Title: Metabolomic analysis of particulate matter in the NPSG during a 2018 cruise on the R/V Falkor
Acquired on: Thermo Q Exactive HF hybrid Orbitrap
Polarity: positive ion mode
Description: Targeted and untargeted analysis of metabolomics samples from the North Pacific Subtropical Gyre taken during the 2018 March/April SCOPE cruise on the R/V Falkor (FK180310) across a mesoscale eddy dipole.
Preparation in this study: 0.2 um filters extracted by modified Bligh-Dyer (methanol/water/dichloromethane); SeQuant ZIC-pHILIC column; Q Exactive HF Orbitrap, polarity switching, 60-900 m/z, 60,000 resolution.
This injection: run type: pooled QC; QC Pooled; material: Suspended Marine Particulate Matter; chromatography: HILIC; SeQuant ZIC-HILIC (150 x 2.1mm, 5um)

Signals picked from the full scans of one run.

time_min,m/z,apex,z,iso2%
12.08,335.189,3.4e4,-,-
12.08,176.026,3.2e4,-,-
12.10,390.212,4.7e4,-,-
12.10,304.212,4.4e4,-,-
12.10,214.144,4.3e4,-,-
12.10,238.951,3.7e4,-,-
12.11,261.133,4.4e4,-,-
12.11,160.097,3.4e4,-,-
12.13,313.164,3.7e4,-,-
12.13,376.196,3.0e4,-,-
12.14,216.086,4.4e4,-,-
12.14,126.035,3.8e4,-,-
12.14,232.984,3.4e4,-,-
12.16,95.050,7.7e4,-,-
12.16,114.956,6.2e4,-,-
12.16,115.557,5.0e4,-,-
12.16,307.956,4.0e4,-,-
12.16,116.118,3.6e4,-,-
12.16,318.112,3.5e4,-,-
12.16,285.133,3.4e4,-,-
12.17,112.084,3.7e4,-,-
12.17,132.966,3.5e4,-,-
12.17,96.089,3.4e4,-,-
12.17,83.050,3.2e4,-,-
12.19,374.217,5.1e4,-,-
12.19,237.954,4.7e4,-,-
12.19,241.155,4.3e4,-,-
12.19,192.102,4.0e4,-,-
12.19,240.986,3.8e4,-,-
12.19,140.067,3.2e4,-,-
12.19,232.118,3.2e4,-,-
12.19,332.170,3.1e4,-,-
12.20,83.536,5.0e4,-,-
12.20,167.071,4.9e4,-,-
12.20,173.117,4.2e4,-,-
12.20,227.212,4.0e4,-,-
12.20,97.040,3.5e4,-,-
12.25,99.041,3.0e4,-,-
12.28,143.070,4.7e4,-,-
12.28,171.959,3.5e4,-,-
12.28,140.107,3.4e4,-,-
12.28,203.092,3.2e4,-,-
12.29,222.024,4.8e4,-,-
12.29,231.123,4.2e4,-,-
12.29,285.030,4.2e4,-,-
12.31,225.149,4.1e4,-,-
12.32,422.239,3.8e4,-,-
12.32,272.186,3.2e4,-,-
12.32,226.144,3.0e4,-,-
12.34,251.128,4.3e4,-,-
12.34,127.098,3.7e4,-,-
12.35,143.030,9.6e4,-,-
12.35,90.056,3.5e4,-,-
12.35,141.000,3.1e4,-,-
12.35,346.186,2.9e4,-,-
12.37,130.967,4.3e4,-,-
12.37,410.238,3.2e4,-,-
12.39,390.212,3.8e4,-,-
12.39,96.045,3.2e4,-,-
12.39,90.526,3.1e4,-,-
12.40,89.108,4.2e4,-,-
12.42,114.103,3.7e4,-,-
12.43,122.970,3.4e4,-,-
12.43,392.264,3.1e4,-,-
12.45,274.201,4.0e4,-,-
12.45,332.171,3.9e4,-,-
12.45,186.160,3.4e4,-,-
12.45,225.123,3.1e4,-,-
12.46,228.131,4.1e4,-,-
12.46,259.118,3.4e4,-,-
12.46,106.038,3.1e4,-,-
12.46,241.004,3.0e4,-,-
12.48,165.064,9.0e4,-,-
12.48,302.925,4.6e4,-,-
12.48,152.047,3.9e4,-,-
12.48,228.160,3.5e4,-,-
12.48,175.112,3.4e4,-,-
12.48,117.103,3.2e4,-,-
12.49,376.197,3.7e4,-,-
12.49,122.105,3.6e4,-,-
12.49,142.048,3.5e4,-,-
12.51,222.953,4.6e4,-,-
12.52,136.076,4.6e4,-,-
12.52,429.016,3.9e4,-,-
12.52,346.186,3.4e4,-,-
12.52,140.067,3.3e4,-,-
12.52,275.149,3.2e4,-,-
12.54,233.981,4.0e4,-,-
12.54,105.954,3.7e4,-,-
12.54,272.149,3.3e4,-,-
12.54,410.239,3.3e4,-,-
12.54,160.097,3.1e4,-,-
12.54,226.108,3.1e4,-,-
12.54,221.987,3.1e4,-,-
12.55,179.054,4.2e4,-,-
12.57,140.021,1.1e5,-,-
12.57,240.998,7.2e4,-,-
12.57,98.995,5.6e4,-,-
12.57,154.948,4.4e4,-,-
12.57,350.181,4.2e4,-,-
